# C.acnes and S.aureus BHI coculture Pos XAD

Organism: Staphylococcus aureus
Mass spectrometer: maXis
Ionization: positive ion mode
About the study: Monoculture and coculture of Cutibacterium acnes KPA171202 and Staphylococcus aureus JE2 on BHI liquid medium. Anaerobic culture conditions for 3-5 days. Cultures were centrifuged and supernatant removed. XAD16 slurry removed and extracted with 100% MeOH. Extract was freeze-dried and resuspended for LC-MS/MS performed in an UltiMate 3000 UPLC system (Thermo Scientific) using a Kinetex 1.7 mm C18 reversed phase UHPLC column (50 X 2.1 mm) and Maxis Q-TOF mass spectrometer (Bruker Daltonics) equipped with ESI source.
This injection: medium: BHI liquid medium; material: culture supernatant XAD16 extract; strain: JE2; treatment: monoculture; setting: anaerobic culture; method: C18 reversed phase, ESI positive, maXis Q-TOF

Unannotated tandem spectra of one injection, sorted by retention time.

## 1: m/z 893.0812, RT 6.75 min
       m/z      Abund
=====================
  126.0512          6
  144.0652          5
  167.0356          5
  179.0333          6
  186.0750         12
  197.0414          5
  204.0849         39
  215.0540          5
  227.0996          5
  229.1527         10
  230.1134         67
  231.1159          8
  232.0799          4
  244.1259         14
  256.0798          6
  274.0923        100
  275.0941         11
  292.1016         37
  293.1046          4
  337.2223          5
  344.1781         14
  345.1897          5
  360.1923          4
  365.2220          4
  366.1394          6
  383.2281         13
  384.2291          5
  478.0983          4
  495.1863          7
  583.3216          6
  594.3237          9
  595.3282          6
  609.3248          4
  728.3983          8
  838.4473          6
  891.4418          8

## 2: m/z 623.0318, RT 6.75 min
       m/z      Abund
=====================
  183.1463          4
  229.1519         11
  247.9286          4
  269.9377          4
  289.9409          4
  311.9473          3
  329.9589          5
  331.9510         10
  351.2038          4
  351.9638          8
  353.9556          7
  371.9681          4
  393.9710         23
  394.9744          4
  395.9682          4
  413.9774         12
  415.9715         17
  455.9862         18
  457.9844          5
  475.9937         19
  477.9874         37
  478.9904          7
  540.0056         92
  541.0096         10
  558.0156         35
  559.0178          4
  623.0319        100

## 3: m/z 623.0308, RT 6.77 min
       m/z      Abund
=====================
  125.9888          5
  136.0738          5
  183.1476          7
  201.1214          4
  204.9735          5
  229.1539         12
  230.1152          5
  230.1550          4
  241.0896          4
  245.0784          5
  287.9495          4
  289.9382          8
  290.9256          4
  291.9371          5
  302.1631          4
  329.9576          6
  331.9520         10
  351.2025          5
  351.9582          5
  353.9518          6
  373.9633          4
  393.9717         29
  413.9742         12
  415.9723         15
  455.9881         17
  457.9831          7
  475.9927         23
  477.9887         37
  478.9881          5
  540.0078        100
  541.0095         11
  558.0162         32
  559.0187          5
  623.0338         95

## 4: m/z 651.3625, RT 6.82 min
       m/z      Abund
=====================
  147.0746         15
  167.0799          4
  184.1047          6
  195.0758          5
  212.1014         24
  227.1023          7
  229.1528         56
  230.1576          6
  244.1280        100
  245.1306         12
  309.1438          8
  309.1797         24
  310.1817          5
  343.1947          3
  440.2495          8

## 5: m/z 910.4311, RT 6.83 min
       m/z      Abund
=====================
  155.0808          2
  183.1489          3
  203.1018          2
  211.1485          3
  212.1030          2
  213.1235          2
  215.1378          6
  226.1258          2
  227.1048          2
  229.1541         12
  230.1124          4
  230.1560          2
  244.1297          6
  245.1113          4
  274.0898          2
  284.1261          3
  292.1187          2
  326.2020          2
  342.1926          2
  344.1781          2
  355.1527          2
  360.1555          3
  383.2296          5
  384.2230          5
  385.2326          3
  427.1411          2
  428.2136          2
  440.2427          2
  454.2277          2
  478.0917          2
  583.3256          2
  649.3224          2
  797.3464         11
  798.3562          5
  799.3483          3
  910.4305        100

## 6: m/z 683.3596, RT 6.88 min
       m/z      Abund
=====================
  133.0590          3
  213.0853          9
  230.1122        100
  231.1137         11
  327.1916          5
  355.1848         10

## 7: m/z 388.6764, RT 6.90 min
       m/z      Abund
=====================
  120.0792         11
  132.0790         29
  136.0740         46
  141.0647          4
  159.0751         19
  185.0912          7
  187.0692          4
  188.1421        100
  189.1462         11
  197.1266         63
  198.1294          5
  203.1017         71
  204.1038          6
  217.1681          5
  225.1215         14
  229.0976          3
  231.1485         19
  245.1633         30
  246.1676          3
  273.1585         16
  277.1533         85
  278.1558         11
  294.1425          4
  340.1497          7
  383.1927          3

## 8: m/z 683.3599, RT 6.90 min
       m/z      Abund
=====================
  213.0860          9
  230.1122        100
  231.1148         11
  327.1917          4
  355.1842         11

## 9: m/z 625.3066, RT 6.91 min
       m/z      Abund
=====================
  116.0683          4
  183.1481         13
  201.1221          6
  206.0558          3
  211.1424         15
  228.1324         18
  229.1527          6
  273.1339         11
  284.1230          4
  301.1281         15
  312.1559          5
  326.2059          8
  327.2013          4
  397.2071          4
  398.1797          7
  511.2628          3
  540.0029          7
  541.0056          3
  622.0289        100
  623.0296         35

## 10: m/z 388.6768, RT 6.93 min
       m/z      Abund
=====================
  129.0658          4
  132.0788          4
  136.0738         52
  137.0767          5
  141.0644          5
  159.0750         21
  185.0915          9
  187.0704          7
  188.1407         21
  197.1267         80
  198.1301          7
  203.1017        100
  204.1039          6
  223.1444          3
  225.1224         18
  231.1470          3
  233.1257          3
  245.1639          6
  273.1008          4
  273.1620          5
  277.1527         15
  294.1420          4
  340.1488         13
  366.1624          4
  383.1891          5

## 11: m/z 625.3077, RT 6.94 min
       m/z      Abund
=====================
  183.1473         11
  201.1219          9
  206.0553          3
  211.1427         19
  228.1328         18
  229.1513          5
  273.1327         13
  274.1361          3
  284.1255          5
  301.1279         14
  312.1539          6
  326.2061          8
  327.2005          3
  397.2076          4
  398.1795          7
  540.0067          8
  622.0274        100
  623.0326         35

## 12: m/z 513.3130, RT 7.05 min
       m/z      Abund
=====================
  116.0706          4
  120.0810          5
  130.0482          4
  155.0688         10
  173.0912          3
  195.1089          4
  199.0680          4
  206.0784          3
  209.1252          4
  211.1055          5
  211.1470          5
  215.1403          6
  217.1282          4
  223.1132          3
  226.1216          3
  227.0605          3
  227.1216          5
  229.1521          6
  239.1652          4
  244.1206          5
  245.1239         11
  246.1161          7
  255.1295          4
  268.1522        100
  269.1538         11
  283.1267          7
  284.1238          4
  285.1281          4
  287.1703          3
  312.1578          4
  342.1797          4
  355.2044          3
  462.2568          3

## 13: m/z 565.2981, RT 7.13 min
       m/z      Abund
=====================
  120.0798          4
  133.0578          3
  193.0962         80
  194.0984          7
  198.1217          8
  201.1227          5
  213.0862         16
  214.0877          3
  215.1352          3
  221.0904         41
  222.0933          7
  226.1154         42
  227.1165          6
  229.1594          4
  230.1122        100
  231.1150         13
  243.1333         12
  244.1263          3
  318.1454          9
  329.1830          4
  335.1682          6
  339.2013         11
  340.2060          4
  440.2493          4
  446.2031         19
  447.2028          5
  451.2205          5
  468.2437         25
  469.2543          5
  559.2859          8
  560.2901          4

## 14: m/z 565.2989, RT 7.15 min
       m/z      Abund
=====================
  115.0839          4
  193.0957         86
  194.0974          6
  197.1268          7
  198.1217          6
  213.0849         20
  215.1376          4
  221.0912         34
  222.0953          9
  226.1176         44
  227.1221          5
  230.1122        100
  231.1142         11
  243.1345          6
  245.1113          3
  318.1410          4
  329.1793          3
  335.1670          4
  339.2043         13
  440.2457          3
  446.2045         16
  447.2006          5
  451.2211          4
  468.2443         23
  469.2454          5
  559.2897         10
  560.2865          4

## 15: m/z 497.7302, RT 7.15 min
       m/z      Abund
=====================
  116.0688        100
  120.0781         14
  132.1004         10
  134.0446         11
  136.0772         50
  147.0761         10
  185.0528         11
  189.0855         20
  193.0962         23
  215.1389         19
  216.1420         15
  227.0834         15
  229.1584         17
  231.1151         15
  233.1296         14
  244.0916         23
  248.0861         41
  261.1596         11
  262.1026         12
  263.1143         16
  299.1322         10
  301.1465         10
  301.2276         10
  310.1061         10
  313.1190         15
  339.0859         10
  347.1425         10
  353.1264         22
  355.2562         10
  359.1176         36
  391.1653         13
  461.1637         11
  464.2841         20
  478.1881         18
  482.1877         10
  495.2454         17

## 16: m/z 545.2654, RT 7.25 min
       m/z      Abund
=====================
  101.0693         11
  116.0692         72
  120.0779         22
  133.0599         10
  136.0750         36
  139.0526         10
  159.0961         11
  183.1467         12
  188.0689         13
  189.0775         10
  203.0956         11
  211.1047        100
  211.1451         22
  226.1165         10
  228.1349         13
  229.1539         22
  230.1167         11
  233.1294         26
  237.1220         10
  239.2074         22
  240.1299         11
  244.0933         24
  244.1306         18
  245.0781         14
  245.1126         47
  261.1213         37
  298.1181         18
  326.1335         12
  342.1806         21
  343.1610         47
  374.1831         14
  376.1815         15
  408.1840         13
  454.1925         94
  455.1933         43
  543.1968         13

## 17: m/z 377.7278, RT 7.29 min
       m/z      Abund
=====================
  130.0471          6
  147.0747         28
  169.1340          5
  170.0604         10
  171.0647          8
  174.1261         62
  175.1297         10
  187.0656          5
  188.1426         68
  189.0741          6
  189.1427          7
  197.1295          7
  203.0787          6
  211.0817          4
  213.0971          5
  219.1465          5
  220.1391          8
  226.1133          4
  227.1030         21
  244.1274         44
  245.1302          7
  259.1139          5
  263.0798          5
  287.2108        100
  288.1072          5
  288.2166         21
  314.1405          5
  315.2043         92
  316.1168          5
  316.2057         13
  317.2135          6
  329.1272          8
  330.1307         10
  357.1176          6
  359.1460          5
  375.1323          6

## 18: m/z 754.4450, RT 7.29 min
       m/z      Abund
=====================
  147.0756          4
  169.1328          9
  174.1272          5
  183.1461          4
  188.1437          5
  197.1264          4
  211.1440          3
  212.1003          4
  227.1019          5
  229.1518         10
  244.1281        100
  245.1306         14
  287.2115         26
  288.2124          6
  315.2049         50
  316.2118          9
  344.1815          4
  412.2555         11
  440.2513         14
  441.2487          5
  511.3282         11
  512.3278          4

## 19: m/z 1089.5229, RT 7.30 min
       m/z      Abund
=====================
  116.0670          3
  203.1009          4
  204.0818          4
  211.1448          5
  229.1543          4
  230.1179          4
  233.1284         22
  235.1023          4
  244.0965          4
  244.1244          8
  245.1088          6
  261.1217         58
  262.1254          6
  279.1348          6
  296.1909          3
  343.1588          4
  373.1810          7
  374.2099          5
  376.1853        100
  377.1875         19
  454.1903         55
  455.1982         13
  489.2704         10
  490.2656          4
  555.3057          5
  573.2635         10
  574.2701          6
  583.2563          5
  583.3258          5
  601.2604         67
  602.2698         16
  636.3238          4
  714.3466         34
  715.3505         13
  827.4331          4
  974.4714          4

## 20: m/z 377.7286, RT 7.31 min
       m/z      Abund
=====================
  130.0441          6
  147.0741         23
  169.0777          3
  169.1332          6
  170.0594          7
  171.0595          5
  174.1264         62
  175.1299         14
  181.0936          3
  188.1431         51
  189.0757          3
  189.1477          6
  202.1269          3
  211.0816          4
  222.0596          4
  224.1020          3
  227.1019         16
  228.1015          3
  244.1286         28
  245.1277          4
  259.0705          3
  272.1236          4
  287.2107        100
  288.2160         16
  311.1138          4
  315.2068         60
  316.2107          8
  330.1184          3
  357.1227          3

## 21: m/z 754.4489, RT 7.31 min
       m/z      Abund
=====================
  147.0748          7
  169.1308          9
  174.1266         14
  183.1480          4
  188.1406          7
  211.1439          5
  212.1031          5
  227.1024          4
  229.1529          7
  244.1279        100
  245.1298         12
  287.2103         32
  288.2124          9
  315.2054         57
  316.2087         10
  330.1961          3
  412.2576         16
  413.2581          5
  440.2483          9
  441.2519          5
  473.2724          4
  483.3290          4
  511.3273         12

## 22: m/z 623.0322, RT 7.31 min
       m/z      Abund
=====================
  229.1531          9
  245.1289          5
  269.9359          4
  287.9447          6
  289.9367          4
  331.9517          9
  333.9408          5
  351.9594         10
  353.9572          6
  373.9665          5
  393.9682         14
  411.9822          4
  413.9786         11
  415.9708         17
  455.9862         17
  457.9794          7
  475.9949         24
  477.9875         28
  478.9874          6
  494.0026          4
  540.0062         91
  541.0065         10
  558.0165         31
  559.0228          5
  621.4151          6
  623.0325        100

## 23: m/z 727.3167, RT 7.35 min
       m/z      Abund
=====================
  116.0728          4
  147.0758          7
  171.0744          4
  183.1479          4
  187.1055          4
  209.0932          4
  211.1428          4
  212.1004         21
  213.1183          4
  215.1369          5
  217.0852          3
  217.1294          3
  229.1536        100
  230.1135          8
  230.1556         11
  244.1284         17
  245.1239          8
  260.1258          3
  275.1068          4
  316.1829          4
  326.2039          7
  343.1906          8
  344.1840          4
  369.1714          7
  397.1705          5
  423.2234          4
  435.1628          4
  440.2505         13
  441.2537          7
  483.2330          3
  496.2467         11
  497.2527          5
  516.2203          5
  601.2703          3
  614.1802          4
  629.2913          4

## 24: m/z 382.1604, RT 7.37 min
       m/z      Abund
=====================
  139.0490         45
  140.0319         13
  169.0961          4
  181.0958          4
  185.0657          3
  189.1012          5
  207.1107        100
  208.1135          8
  213.0610          4

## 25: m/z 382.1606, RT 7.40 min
       m/z      Abund
=====================
  120.0801         10
  122.0224          4
  130.0513          7
  139.0476         45
  140.0310         21
  147.0765         11
  153.1044          4
  164.1054          3
  169.1342          4
  181.0954          4
  182.1484          4
  197.1272          6
  207.1114        100
  208.1135          9
  213.0656          5
  229.1585          4
  235.1451          4
  244.1300          5
  245.0668          3
  245.1248          3
  308.1953          3
  336.2282          3

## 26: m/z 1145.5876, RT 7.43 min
       m/z      Abund
=====================
  147.0742          2
  204.0846          2
  215.1368          4
  217.1133          2
  229.1452          3
  230.1059          2
  244.1301          3
  245.1120          6
  295.1877          2
  314.1870          2
  326.2051          3
  342.1793          2
  344.1843          7
  366.1685          2
  392.2109          3
  409.2385          2
  411.1816          4
  440.2524          2
  441.2532          2
  454.2320          2
  472.2395          5
  540.2770          2
  546.2557          2
  574.2457          4
  583.3218          3
  584.3259          4
  652.3760          2
  653.3707          2
  699.2927          2
  773.3650          2
  776.3586          2
  780.4062          2
  781.4595          2
  786.4250          2
  798.3207          3
 1145.5909        100

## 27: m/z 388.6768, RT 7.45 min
       m/z      Abund
=====================
  106.0435          6
  130.0507          6
  136.0743         60
  141.0622          7
  158.0938          5
  159.0761         27
  161.1275          5
  170.0573          6
  171.0663          4
  185.0851         13
  187.0684          9
  187.1477          4
  188.1421          6
  197.1267         89
  198.1284          9
  203.0997        100
  207.1136          6
  210.0996          6
  213.1583          6
  225.1224         21
  225.1699          4
  229.1165          5
  231.0730          7
  245.1017         25
  248.1118          4
  267.0813          4
  273.1010          6
  284.1189          5
  285.1297          4
  305.1161          5
  327.1907          5
  340.1478         22
  355.2602         21
  365.1837          6
  373.2779          4
  383.1985          6

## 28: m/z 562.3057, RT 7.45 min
       m/z      Abund
=====================
  101.0674         17
  102.0568         13
  118.0834         24
  129.0659         13
  183.1131         19
  199.1069         88
  209.0890         21
  211.1429         14
  215.1387         17
  217.1322         49
  227.1007         81
  229.1174         46
  229.1533         51
  230.1520         14
  233.1627         21
  244.1317         19
  245.1265         91
  246.1286         16
  247.1292         13
  295.1649        100
  296.1659         23
  314.1830         27
  326.1706         23
  342.1824         20
  344.1807         65
  358.2126         30
  359.2142         17
  375.2390         26
  392.2148         47
  427.2672         13
  454.2248         18
  455.2653         36
  456.2676         14
  472.2891         28
  486.2680         37
  539.3033         15

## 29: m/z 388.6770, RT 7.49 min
       m/z      Abund
=====================
  136.0741         60
  137.0784          9
  141.0647          7
  159.0750         11
  159.1159          4
  161.1318          3
  170.0575         15
  171.0634          4
  174.1281          4
  181.0469          5
  185.0720          5
  185.0915          6
  187.0697          7
  188.1477          4
  197.1275         79
  198.1329          8
  203.1010        100
  204.1039          9
  213.0866          3
  225.0644          3
  225.1226         28
  226.1226          4
  229.1180          4
  231.0935          5
  245.1054          7
  257.0994          3
  261.1206          3
  294.1443          4
  300.1572          3
  304.1265          4
  327.1931          4
  340.1454          9
  348.1554          3
  355.2612         19
  366.1642          6
  383.1906          4

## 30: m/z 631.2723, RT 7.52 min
       m/z      Abund
=====================
  130.0485          4
  130.0654          4
  147.0761          8
  183.0902          9
  184.0747         22
  185.0805          4
  188.0698          6
  223.0712          4
  229.0960        100
  229.1543          5
  230.1002         15
  231.1115          4
  240.0988          3
  241.0802         13
  255.1481          5
  258.1065         15
  276.1172          4
  283.1427          5
  328.1632          4
  356.1639          4
  485.2075          4

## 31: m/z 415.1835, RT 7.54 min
       m/z      Abund
=====================
  107.0832         13
  119.0840        100
  120.0879         15
  132.0993          7
  135.0792         12
  136.0719          5
  143.1170          3
  145.0628          4
  171.1141          3
  173.0557          3
  181.0616          6
  182.0425          3
  185.0693          3
  189.1256          7
  213.1208          4
  227.0631          7
  238.0777          3
  266.0722          5
  282.1197          4
  333.1610          4
  358.1611          6

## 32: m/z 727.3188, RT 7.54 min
       m/z      Abund
=====================
  116.0707          6
  144.0873          3
  167.0793          6
  183.1486         10
  184.1062          3
  187.1051          4
  189.0848          3
  205.0969          3
  211.1449          8
  212.1035         11
  215.1392          7
  217.0837          5
  229.1543        100
  230.1102          4
  230.1577         13
  231.1576          4
  244.1265         13
  245.1192          5
  309.1443          5
  311.1559          4
  320.1573          4
  326.1626          4
  326.2028          4
  343.2008          4
  357.1712          6
  369.1767         11
  397.1741         14
  398.1668          7
  404.1524          4
  437.1915         15
  438.1971          9
  439.1991          5
  440.2490         16
  441.2497          4
  468.2506          5
  496.2332          8

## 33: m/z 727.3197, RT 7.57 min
       m/z      Abund
=====================
  167.0779          3
  173.0936          4
  183.1490          5
  195.0742          4
  211.1433          5
  212.0971         10
  212.1422          4
  217.0772          6
  217.1181          4
  229.1534        100
  230.1089          5
  230.1563         11
  244.1268         12
  245.1089          6
  279.1357          4
  309.1426          4
  316.1825          5
  326.2100         13
  343.1971          3
  369.1721          9
  370.1721          5
  373.1797          4
  374.1577          6
  397.1729         12
  402.1495          4
  403.1454          4
  437.1913         29
  438.1991         17
  439.2000          3
  440.2472         13
  441.2550          6
  468.2426          6
  496.2387          6
  498.2323          3
  501.2084          4
  516.2105          4

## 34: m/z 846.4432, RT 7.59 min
       m/z      Abund
=====================
  111.0414          3
  119.0841         60
  120.0841          4
  127.0806          3
  129.0539          5
  134.0685          4
  135.0786         28
  136.0735          5
  147.0632          5
  173.0906          3
  203.1045          4
  211.1414          9
  215.1347          5
  229.1555         14
  230.1129          9
  235.1061          4
  241.1183          3
  244.1292          7
  245.1144          6
  247.1158          4
  281.1370         20
  282.1417          8
  326.2068          7
  360.1801          5
  372.1458          4
  380.1866          3
  415.2086         56
  416.2141         18
  437.1931        100
  438.1958          7
  842.4350          3
  843.3452          4
  844.4348          5

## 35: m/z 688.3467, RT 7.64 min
       m/z      Abund
=====================
  116.0696         10
  136.0736          3
  155.0795          4
  183.1480         51
  201.1248          4
  211.1433         57
  212.1461         12
  215.1402          5
  217.0838          6
  229.1523         19
  230.1529          3
  244.1262          5
  268.0711         28
  269.0655          7
  279.0911          3
  326.2083         17
  327.2174          3
  335.1487        100
  336.1526         27
  363.1444         52
  364.1524         16
  440.2503          3
  460.1993          7
  461.1994          5

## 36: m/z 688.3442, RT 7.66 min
       m/z      Abund
=====================
  116.0691          7
  183.1473         76
  184.1491          5
  211.1429         75
  212.1474          7
  217.0802          3
  225.1195          3
  229.1536         27
  230.1125          7
  244.1317          6
  245.0879          3
  245.1272          4
  250.0618          4
  267.0851          4
  268.0711         35
  269.0672          7
  284.1218          3
  323.1921          5
  326.2079         22
  327.2118          5
  335.1496        100
  336.1476         20
  337.1515          4
  338.1578          3
  363.1433         77
  364.1450         11
  365.1512          3
  460.1949         10
  461.2027          5

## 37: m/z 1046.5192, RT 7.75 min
       m/z      Abund
=====================
  211.1434          3
  212.0987          5
  215.1331          4
  217.1281          3
  229.1237          4
  229.1519          8
  233.1273          3
  244.1328          3
  245.1145          8
  274.0923          8
  292.1021          9
  302.1752          4
  326.1992          4
  334.1439          3
  337.2275          5
  344.1703          4
  358.1674          4
  360.1945          4
  368.1607          3
  372.1565          5
  373.1802          4
  388.1819          4
  392.2336          4
  410.2023          4
  441.2344          5
  456.2617          3
  458.2077          3
  472.2800          3
  474.1993          3
  540.2891          4
  549.2564          4
  583.3146          7
  665.2624          4
  917.4935          5
 1042.3621          3
 1046.5223        100

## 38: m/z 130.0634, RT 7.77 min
       m/z      Abund
=====================
  102.0454          8
  103.0526         39
  104.0564          6
  128.0507          5
  130.0631        100

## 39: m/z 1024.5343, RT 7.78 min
       m/z      Abund
=====================
  148.0594         12
  209.0919          8
  229.1559          8
  230.1142          7
  245.1115         62
  246.1164         11
  295.1642         95
  296.1693         21
  314.1855         19
  338.1369          6
  342.1801         12
  355.1618         27
  356.1480         13
  373.1743         24
  374.1635          6
  392.2157         73
  393.2192         27
  427.2670          6
  455.2663         22
  486.2597          9
  511.2908         34
  512.2991         10
  539.2846        100
  540.2875         46
  541.2837          6
  583.3223         59
  584.3266         29
  624.3773          8
  652.3736         75
  653.3701         25
  654.3751         11
  669.4034          8
  780.4262         25
  781.4387         15
  827.4186         19
  828.4317          6

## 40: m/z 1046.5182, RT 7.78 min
       m/z      Abund
=====================
  146.0992          2
  167.0350          3
  169.1347          3
  172.0580          2
  173.0906          3
  204.0855          6
  229.1565          5
  230.1118          3
  244.1272          7
  245.1127          5
  246.1126          3
  263.1314          3
  274.0923         11
  286.1765          2
  320.0991          3
  320.1576          4
  326.2115          3
  343.1970          3
  344.1768          5
  355.1519          2
  376.1994          3
  409.2244          2
  428.2180          3
  440.2433          2
  454.2066          2
  539.2849          3
  553.2503          2
  583.3206          7
  627.2505          2
  638.3530          3
  728.3318          3
  775.8399          2
  827.4485          2
  828.4391          2
 1044.4463          2
 1046.5176        100
